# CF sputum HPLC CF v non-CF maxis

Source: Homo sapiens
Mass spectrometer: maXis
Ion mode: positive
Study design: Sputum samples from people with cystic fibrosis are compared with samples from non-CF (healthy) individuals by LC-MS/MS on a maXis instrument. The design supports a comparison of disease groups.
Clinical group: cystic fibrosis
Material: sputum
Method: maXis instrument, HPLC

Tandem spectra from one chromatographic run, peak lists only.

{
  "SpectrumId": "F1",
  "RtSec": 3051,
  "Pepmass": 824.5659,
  "masses": [146.980,184.073,226.949,376.088,446.885,539.391,573.485,646.478,664.609,697.482,754.520,754.582,755.550,756.549,757.556,758.548,782.573,820.608],
  "heights": [15,100,11,6,8,6,9,7,6,28,6,13,6,50,41,9,7,7]
}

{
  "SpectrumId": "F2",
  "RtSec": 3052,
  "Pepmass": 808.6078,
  "masses": [104.102,127.887,146.982,158.962,165.000,171.111,184.073,185.074,226.953,272.972,498.897,566.874,625.516,626.526,728.506,749.511,750.505,756.545],
  "heights": [3,3,15,5,3,3,100,6,6,3,3,3,4,5,4,9,3,3]
}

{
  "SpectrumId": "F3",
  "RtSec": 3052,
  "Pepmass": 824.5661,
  "masses": [133.088,146.982,184.072,352.898,420.882,430.904,536.978,542.859,697.468,754.534,754.596,755.529,756.551,756.662,757.557,758.548,769.496,822.631],
  "heights": [6,10,100,6,11,9,7,7,15,11,8,8,65,12,29,16,7,10]
}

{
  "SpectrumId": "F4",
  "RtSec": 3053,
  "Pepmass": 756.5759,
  "masses": [146.982,147.986,184.073,185.078,389.305,441.234,478.330,551.502,552.509,571.464,572.482,573.485,574.488,695.464,697.475,698.483,699.484,754.533],
  "heights": [50,2,100,3,3,6,2,12,4,4,3,23,9,4,33,8,3,8]
}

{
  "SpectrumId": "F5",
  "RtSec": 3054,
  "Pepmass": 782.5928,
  "masses": [146.981,164.990,184.074,185.076,226.948,573.483,577.523,599.495,600.513,723.486,724.495],
  "heights": [13,4,100,4,4,2,3,5,2,8,2]
}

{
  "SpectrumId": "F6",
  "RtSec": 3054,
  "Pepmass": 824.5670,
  "masses": [146.983,171.136,184.074,185.079,221.026,226.954,362.928,365.097,406.963,578.843,697.480,698.486,699.468,753.599,754.550,756.556,757.545,758.553],
  "heights": [19,8,100,19,8,10,8,8,8,9,12,11,8,10,11,47,39,14]
}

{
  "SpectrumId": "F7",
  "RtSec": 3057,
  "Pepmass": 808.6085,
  "masses": [146.982,164.998,184.073,185.080,226.952,305.076,312.036,361.273,362.923,627.517,749.513,750.517,751.502],
  "heights": [12,2,100,12,3,2,2,4,3,3,4,5,2]
}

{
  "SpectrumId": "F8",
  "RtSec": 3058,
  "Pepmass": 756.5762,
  "masses": [125.000,146.981,184.073,185.078,551.503,573.484,574.489,697.477,698.485,699.481],
  "heights": [2,33,100,5,8,9,5,16,8,3]
}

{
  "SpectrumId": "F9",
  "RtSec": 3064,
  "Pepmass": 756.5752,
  "masses": [146.982,164.993,184.073,185.073,478.326,551.504,573.481,574.491,575.506,697.479,698.483],
  "heights": [30,3,100,4,3,2,9,4,2,14,9]
}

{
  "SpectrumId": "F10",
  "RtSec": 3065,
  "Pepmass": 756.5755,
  "masses": [146.982,184.073,185.076,478.327,551.506,552.514,573.484,574.486,697.476,698.472,699.494],
  "heights": [26,100,4,4,5,2,10,6,12,6,3]
}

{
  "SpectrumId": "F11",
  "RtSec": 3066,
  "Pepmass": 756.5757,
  "masses": [146.982,184.074,185.075,389.305,390.311,441.235,551.499,552.503,573.488,574.490,697.476,698.484],
  "heights": [34,100,5,2,2,3,5,5,8,3,17,5]
}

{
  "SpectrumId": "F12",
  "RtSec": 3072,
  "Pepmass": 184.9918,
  "masses": [57.001,96.936,97.936,97.972,97.992,98.961,99.970,100.957,115.968,116.971,118.967,120.949,121.030,126.967,128.963,130.943,131.944,144.081],
  "heights": [8,6,7,7,9,21,12,22,8,100,48,6,8,33,23,7,6,8]
}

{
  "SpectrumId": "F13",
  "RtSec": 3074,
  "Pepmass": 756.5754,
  "masses": [146.981,184.046,184.074,185.076,337.284,478.326,479.326,500.309,551.507,553.504,573.486,574.488,697.475,698.480,754.550],
  "heights": [30,3,100,5,2,2,5,3,7,3,13,5,14,3,2]
}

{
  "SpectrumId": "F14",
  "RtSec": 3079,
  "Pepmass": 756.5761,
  "masses": [104.106,125.002,146.982,184.073,185.080,194.999,226.951,239.233,389.301,390.313,478.323,500.313,551.500,571.470,573.485,574.490,697.479,698.493],
  "heights": [3,3,30,100,3,2,3,3,4,3,6,3,3,3,8,9,22,5]
}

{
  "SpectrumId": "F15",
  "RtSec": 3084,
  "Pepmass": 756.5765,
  "masses": [146.981,164.995,183.897,184.073,185.073,239.233,280.263,341.296,389.307,390.308,525.172,551.497,552.503,573.481,574.486,697.473,698.482,699.501],
  "heights": [26,6,3,100,4,3,2,2,4,6,2,3,4,16,5,9,8,3]
}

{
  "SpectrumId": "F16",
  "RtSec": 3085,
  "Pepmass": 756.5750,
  "masses": [146.982,184.073,185.076,389.301,478.331,479.323,549.487,552.502,573.481,574.490,695.469,697.476,698.488],
  "heights": [28,100,2,3,3,2,2,6,9,4,2,12,2]
}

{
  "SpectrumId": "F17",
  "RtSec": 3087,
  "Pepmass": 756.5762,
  "masses": [107.973,125.000,126.057,146.981,184.073,185.071,390.298,407.228,478.334,552.509,573.484,574.488,575.490,695.477,697.475,698.477,699.495,754.529],
  "heights": [2,2,3,28,100,2,3,2,3,2,5,6,3,3,10,4,3,4]
}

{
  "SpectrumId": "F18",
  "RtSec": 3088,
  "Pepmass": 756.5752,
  "masses": [47.966,125.000,146.981,147.984,184.073,185.074,288.928,306.905,441.243,500.311,549.480,551.499,552.513,573.487,574.488,697.475,698.477,699.475],
  "heights": [2,3,34,4,100,4,3,3,3,3,3,7,4,10,4,11,6,4]
}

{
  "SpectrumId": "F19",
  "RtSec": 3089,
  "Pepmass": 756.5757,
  "masses": [104.108,131.086,146.981,184.073,185.077,239.231,337.271,390.311,441.244,479.345,551.500,571.464,573.487,574.490,695.424,697.480,698.482,753.585],
  "heights": [4,3,27,100,10,4,3,4,5,4,7,4,12,3,3,8,11,3]
}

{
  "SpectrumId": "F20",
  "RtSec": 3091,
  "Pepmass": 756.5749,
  "masses": [135.082,146.981,164.998,184.016,184.073,185.081,226.952,350.923,478.323,500.319,550.490,551.503,552.508,573.481,574.483,575.499,697.478,698.476],
  "heights": [2,31,2,3,100,4,2,3,3,4,2,3,4,10,7,3,18,8]
}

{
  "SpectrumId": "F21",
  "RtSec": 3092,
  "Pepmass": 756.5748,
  "masses": [130.005,146.983,158.965,184.073,185.079,239.240,390.316,414.854,441.235,478.320,500.311,551.509,573.483,574.495,697.481,698.482,699.479,754.563],
  "heights": [2,28,3,100,7,5,4,3,3,4,4,3,17,4,16,9,3,3]
}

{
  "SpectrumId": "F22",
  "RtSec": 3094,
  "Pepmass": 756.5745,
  "masses": [57.984,104.931,125.000,146.982,147.990,184.073,185.076,226.948,478.322,500.313,551.499,573.488,574.485,697.396,697.482,698.481,699.476,754.528],
  "heights": [2,3,3,32,2,100,3,3,3,3,6,12,4,2,13,4,3,3]
}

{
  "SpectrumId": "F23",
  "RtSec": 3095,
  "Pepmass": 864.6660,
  "masses": [177.126,184.072,249.162,264.262,265.273,302.304,322.014,352.889,424.703,504.511,520.514,521.503,522.526,523.529,525.528,540.536,541.536,756.569],
  "heights": [9,26,9,15,10,21,9,9,9,15,37,15,48,16,15,100,43,9]
}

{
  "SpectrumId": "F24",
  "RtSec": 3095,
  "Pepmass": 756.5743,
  "masses": [98.102,125.004,146.981,147.980,184.073,185.072,226.951,349.926,361.274,389.302,390.302,441.240,551.498,571.465,573.485,574.480,697.476,698.476],
  "heights": [3,3,26,2,100,5,3,2,3,4,3,3,5,3,12,4,12,6]
}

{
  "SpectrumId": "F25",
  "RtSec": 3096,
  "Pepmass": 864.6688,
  "masses": [158.958,163.058,199.173,256.265,264.266,282.277,284.291,303.304,418.885,478.310,520.422,520.505,522.528,523.531,539.520,540.533,541.531,756.558],
  "heights": [17,8,11,10,24,15,29,9,9,10,9,30,45,26,11,100,39,8]
}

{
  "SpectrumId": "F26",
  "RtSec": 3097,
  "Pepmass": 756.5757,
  "masses": [104.108,146.981,147.985,164.994,184.073,185.078,226.953,391.327,441.238,500.304,551.501,573.485,574.492,696.478,697.480,699.477,699.546,754.534],
  "heights": [3,42,4,3,100,5,4,3,3,3,3,12,4,4,9,4,3,4]
}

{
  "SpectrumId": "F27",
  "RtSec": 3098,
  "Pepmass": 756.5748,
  "masses": [124.999,146.981,148.985,164.995,184.074,226.950,251.105,441.237,442.237,478.330,551.505,552.513,573.484,574.485,695.555,697.480,698.480,699.477],
  "heights": [10,36,3,3,100,6,3,4,3,5,5,4,19,4,3,8,10,4]
}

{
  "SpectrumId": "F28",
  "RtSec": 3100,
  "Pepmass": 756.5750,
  "masses": [104.108,125.001,146.981,183.019,184.073,288.916,350.912,389.307,390.317,444.262,551.503,552.506,573.486,574.494,697.481,698.467,699.487,754.549],
  "heights": [3,3,30,3,100,4,3,3,3,3,3,5,11,5,9,5,4,3]
}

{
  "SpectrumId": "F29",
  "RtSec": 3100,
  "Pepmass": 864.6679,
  "masses": [146.978,167.176,226.948,264.266,276.194,284.293,285.990,302.310,519.579,520.509,521.513,522.519,523.524,540.327,540.532,541.533,542.539,729.995],
  "heights": [8,10,28,30,9,11,8,23,10,37,11,29,30,11,100,28,10,8]
}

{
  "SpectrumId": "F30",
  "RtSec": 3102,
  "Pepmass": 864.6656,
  "masses": [172.983,226.948,237.119,238.902,256.263,264.268,284.293,290.005,311.924,478.345,520.507,521.516,522.522,523.529,524.537,540.533,541.318,541.536],
  "heights": [8,12,8,8,13,22,24,9,9,8,32,11,39,13,10,100,8,40]
}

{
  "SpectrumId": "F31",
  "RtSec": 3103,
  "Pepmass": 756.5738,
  "masses": [54.977,132.989,146.982,147.983,183.122,184.073,197.985,209.054,340.287,364.251,417.848,500.308,551.502,552.507,573.494,574.491,697.480,698.473],
  "heights": [3,3,26,6,3,100,3,3,3,3,3,4,6,3,7,6,20,10]
}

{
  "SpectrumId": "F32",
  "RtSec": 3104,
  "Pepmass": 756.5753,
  "masses": [58.027,146.983,147.987,178.170,184.073,185.076,335.270,337.270,391.293,441.241,478.334,551.496,573.481,574.494,695.445,697.470,698.476,698.519],
  "heights": [4,28,4,4,100,3,4,5,4,5,5,5,10,3,4,14,10,4]
}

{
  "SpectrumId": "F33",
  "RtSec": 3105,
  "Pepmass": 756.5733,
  "masses": [96.926,124.997,146.981,164.993,184.074,184.140,185.074,336.363,389.302,390.310,418.316,478.317,573.483,575.496,649.120,697.474,698.484,699.490],
  "heights": [4,3,28,3,100,3,5,3,6,3,3,5,17,3,3,14,7,5]
}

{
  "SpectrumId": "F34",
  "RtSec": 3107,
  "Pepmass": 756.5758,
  "masses": [95.091,146.982,184.073,185.071,186.085,236.960,337.276,340.298,478.332,500.306,552.506,552.542,573.482,607.009,695.466,697.471,698.488,699.488],
  "heights": [4,35,100,7,5,3,6,3,4,4,5,4,13,3,4,18,6,5]
}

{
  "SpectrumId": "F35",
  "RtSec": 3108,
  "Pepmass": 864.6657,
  "masses": [158.973,184.074,226.950,256.261,264.271,265.280,303.312,447.890,502.493,519.765,520.504,521.501,522.522,523.528,540.537,541.539,542.537,797.521],
  "heights": [9,7,9,6,34,6,7,9,10,7,21,16,36,17,100,29,16,8]
}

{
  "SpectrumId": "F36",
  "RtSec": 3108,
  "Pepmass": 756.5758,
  "masses": [95.087,126.853,146.981,163.152,184.073,185.071,288.696,336.232,382.989,441.253,478.328,500.310,551.496,571.479,573.484,574.486,697.476,698.480],
  "heights": [4,4,32,3,100,6,4,4,3,6,4,4,8,4,16,4,16,8]
}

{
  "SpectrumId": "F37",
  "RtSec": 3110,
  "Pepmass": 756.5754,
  "masses": [130.060,146.980,164.993,184.073,185.076,221.168,239.238,264.276,337.274,408.063,418.299,420.881,496.348,551.503,573.483,574.490,697.479,698.487],
  "heights": [3,30,4,100,5,3,6,3,5,4,4,4,4,8,8,6,18,6]
}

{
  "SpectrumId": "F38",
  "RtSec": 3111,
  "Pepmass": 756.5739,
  "masses": [124.998,146.981,173.091,184.073,185.076,186.080,191.180,203.106,204.088,363.314,367.132,500.339,551.490,552.507,573.490,575.487,697.472,698.473],
  "heights": [6,25,4,100,6,4,4,5,5,4,4,4,7,6,10,6,15,6]
}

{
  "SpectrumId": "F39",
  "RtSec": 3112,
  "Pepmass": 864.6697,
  "masses": [158.958,226.950,264.266,282.273,284.294,302.303,502.512,503.517,504.504,506.367,520.500,521.510,522.521,523.528,524.528,525.532,540.533,541.540],
  "heights": [14,10,20,10,9,14,9,8,9,8,12,18,26,8,11,8,100,28]
}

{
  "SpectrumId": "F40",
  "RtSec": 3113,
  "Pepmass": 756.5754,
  "masses": [87.097,146.982,183.779,184.073,185.077,226.956,337.265,365.203,367.163,389.303,478.316,573.475,574.491,575.502,695.513,697.477,698.483,754.552],
  "heights": [4,40,4,100,4,6,4,5,4,5,6,15,8,4,6,13,11,5]
}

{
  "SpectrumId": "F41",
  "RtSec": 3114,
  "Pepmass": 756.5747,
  "masses": [105.111,110.108,142.950,146.981,184.073,185.076,199.131,295.113,549.500,551.508,573.487,574.488,574.525,683.506,697.480,698.486,699.474,754.520],
  "heights": [4,4,3,36,100,5,4,4,4,5,25,4,5,3,13,4,4,3]
}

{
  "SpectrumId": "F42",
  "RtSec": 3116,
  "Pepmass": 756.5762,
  "masses": [93.057,125.004,146.983,147.983,153.889,174.133,184.073,298.002,372.976,390.303,392.295,415.183,551.492,573.488,574.492,697.475,698.478,734.552],
  "heights": [3,3,25,9,3,3,100,3,3,7,3,3,5,12,5,12,5,3]
}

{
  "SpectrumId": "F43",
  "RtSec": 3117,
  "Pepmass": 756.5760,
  "masses": [146.982,184.073,185.074,226.954,239.237,261.256,363.293,390.305,439.219,441.238,478.314,551.497,573.484,574.487,575.507,695.459,697.475,698.480],
  "heights": [18,100,3,4,3,3,4,5,3,3,3,7,8,7,4,3,13,3]
}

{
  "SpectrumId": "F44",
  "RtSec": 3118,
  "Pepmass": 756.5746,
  "masses": [98.984,124.998,138.053,146.981,148.986,184.073,185.070,206.051,268.963,358.302,390.306,551.491,561.226,573.476,574.488,697.476,698.478,700.450],
  "heights": [4,6,4,36,4,100,5,4,4,4,5,5,5,8,4,15,5,5]
}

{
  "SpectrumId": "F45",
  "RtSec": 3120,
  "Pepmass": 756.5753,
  "masses": [124.996,146.982,184.073,185.077,186.088,187.152,290.825,366.142,397.878,415.223,416.301,478.341,499.230,500.306,533.800,573.481,695.544,697.469],
  "heights": [4,40,100,7,4,4,4,4,3,4,4,3,4,3,4,17,4,6]
}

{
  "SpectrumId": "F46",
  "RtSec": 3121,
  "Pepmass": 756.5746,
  "masses": [86.096,134.037,146.981,147.985,166.065,183.835,184.073,239.237,363.280,389.296,478.312,504.352,571.446,571.503,573.480,697.478,698.481,754.520],
  "heights": [5,5,37,5,5,4,100,4,6,7,9,5,5,4,23,17,6,5]
}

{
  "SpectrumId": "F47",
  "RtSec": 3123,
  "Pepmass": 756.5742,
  "masses": [146.982,155.102,164.988,175.959,184.073,185.078,216.928,236.229,361.282,362.306,389.312,427.844,551.506,573.474,574.479,575.495,614.482,697.473],
  "heights": [42,7,6,6,100,7,5,5,7,5,7,5,12,6,9,7,5,10]
}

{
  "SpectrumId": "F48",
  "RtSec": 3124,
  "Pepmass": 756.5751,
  "masses": [146.954,146.982,158.172,184.073,185.075,284.197,308.897,326.806,330.294,341.098,389.316,390.296,441.255,573.495,697.466,698.476,699.488,717.506],
  "heights": [4,37,4,100,8,4,4,4,4,5,4,4,4,12,11,9,4,5]
}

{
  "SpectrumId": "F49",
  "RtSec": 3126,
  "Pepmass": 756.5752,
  "masses": [136.068,146.982,157.126,183.951,184.073,185.077,226.948,299.062,319.266,342.130,388.347,390.311,551.505,552.494,573.487,574.491,697.484,718.721],
  "heights": [5,37,5,5,100,6,4,4,4,4,4,5,5,5,5,6,16,4]
}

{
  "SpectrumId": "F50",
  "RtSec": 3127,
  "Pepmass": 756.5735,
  "masses": [146.982,179.034,184.074,226.945,247.108,251.146,361.278,389.272,441.246,539.904,551.498,573.485,574.482,576.480,694.517,695.461,697.481,699.476],
  "heights": [45,6,100,9,6,6,6,6,6,7,11,13,6,6,9,8,14,7]
}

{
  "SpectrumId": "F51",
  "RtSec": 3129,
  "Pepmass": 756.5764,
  "masses": [91.052,97.903,135.116,146.981,184.073,185.079,226.953,295.147,361.263,371.170,435.730,479.328,500.315,551.502,552.495,573.485,574.495,697.479],
  "heights": [4,4,4,18,100,8,5,4,4,4,5,4,4,4,7,4,5,17]
}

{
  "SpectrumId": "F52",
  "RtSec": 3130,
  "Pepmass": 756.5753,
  "masses": [109.104,120.076,146.983,148.986,158.970,180.131,184.074,185.079,226.945,266.286,339.280,457.782,541.957,551.495,573.481,574.491,697.476,698.483],
  "heights": [6,4,37,5,5,5,100,7,5,4,5,4,4,7,10,4,8,13]
}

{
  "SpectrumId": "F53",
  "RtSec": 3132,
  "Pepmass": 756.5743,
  "masses": [115.084,146.983,184.074,185.042,185.077,202.093,207.113,226.950,234.902,296.196,337.103,390.310,552.500,573.484,574.501,697.474,698.477,753.505],
  "heights": [6,28,100,6,11,7,6,6,6,6,6,8,6,12,7,24,8,6]
}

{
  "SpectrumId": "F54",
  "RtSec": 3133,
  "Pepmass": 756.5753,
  "masses": [127.147,146.982,161.126,164.995,183.822,184.073,215.137,226.948,274.881,288.912,352.900,478.814,573.484,575.464,697.474,698.492,699.481,754.526],
  "heights": [4,20,4,5,5,100,5,4,4,4,4,4,6,4,16,6,4,4]
}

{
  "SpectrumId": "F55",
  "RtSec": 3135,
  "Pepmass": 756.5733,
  "masses": [109.100,125.006,145.052,146.984,147.985,164.985,184.073,302.056,337.274,424.810,441.217,546.823,549.486,570.524,573.486,697.471,698.476,754.540],
  "heights": [5,5,5,20,5,5,100,5,6,5,8,5,5,5,13,13,8,5]
}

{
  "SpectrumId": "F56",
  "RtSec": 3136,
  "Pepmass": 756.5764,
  "masses": [48.054,120.079,129.987,146.981,149.131,157.134,164.993,184.074,243.940,337.297,363.321,496.347,572.620,573.490,575.540,697.488,698.489,754.539],
  "heights": [6,6,5,19,6,7,9,100,6,6,7,7,6,14,5,9,7,5]
}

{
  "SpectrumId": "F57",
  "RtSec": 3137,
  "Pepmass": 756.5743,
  "masses": [130.103,143.116,146.983,184.072,185.134,229.160,278.256,361.263,389.300,500.304,522.351,530.681,573.471,574.481,613.522,632.582,697.477,698.484],
  "heights": [6,6,43,100,7,6,7,6,7,6,7,6,11,6,6,6,25,11]
}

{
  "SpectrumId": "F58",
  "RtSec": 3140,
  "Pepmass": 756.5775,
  "masses": [104.050,109.100,129.104,130.100,143.116,146.940,146.981,184.073,200.142,231.202,355.071,391.307,491.769,551.494,573.489,653.235,697.478,699.482],
  "heights": [6,7,7,6,7,9,33,100,6,8,9,7,7,8,7,6,11,10]
}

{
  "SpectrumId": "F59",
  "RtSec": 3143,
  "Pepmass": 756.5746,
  "masses": [94.004,146.982,148.990,184.073,185.080,204.088,215.158,238.899,346.880,380.722,391.225,551.498,573.491,593.353,605.634,695.486,697.469,754.545],
  "heights": [8,28,8,100,8,7,6,6,6,10,7,8,18,7,7,6,8,7]
}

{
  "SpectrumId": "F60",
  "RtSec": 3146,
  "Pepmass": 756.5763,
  "masses": [120.083,146.983,158.075,169.133,184.071,184.108,217.136,282.190,389.289,390.313,407.176,485.857,513.308,552.496,629.685,697.469,753.789,754.591],
  "heights": [7,44,6,7,100,6,7,6,10,8,7,7,7,8,6,12,7,6]
}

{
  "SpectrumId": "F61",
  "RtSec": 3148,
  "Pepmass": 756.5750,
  "masses": [146.981,147.121,164.993,184.073,203.061,219.107,230.182,262.933,288.925,390.319,499.391,551.496,552.503,571.874,573.489,574.507,697.474,711.954],
  "heights": [31,8,8,100,7,10,8,7,10,13,9,18,8,8,11,8,17,9]
}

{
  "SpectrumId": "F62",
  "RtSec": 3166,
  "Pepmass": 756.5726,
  "masses": [102.058,120.063,136.075,146.982,184.072,185.126,223.885,233.108,265.117,372.999,500.306,551.504,573.481,574.492,575.490,630.489,697.477,711.951],
  "heights": [9,11,9,47,100,8,8,9,8,8,9,8,13,13,9,9,11,10]
}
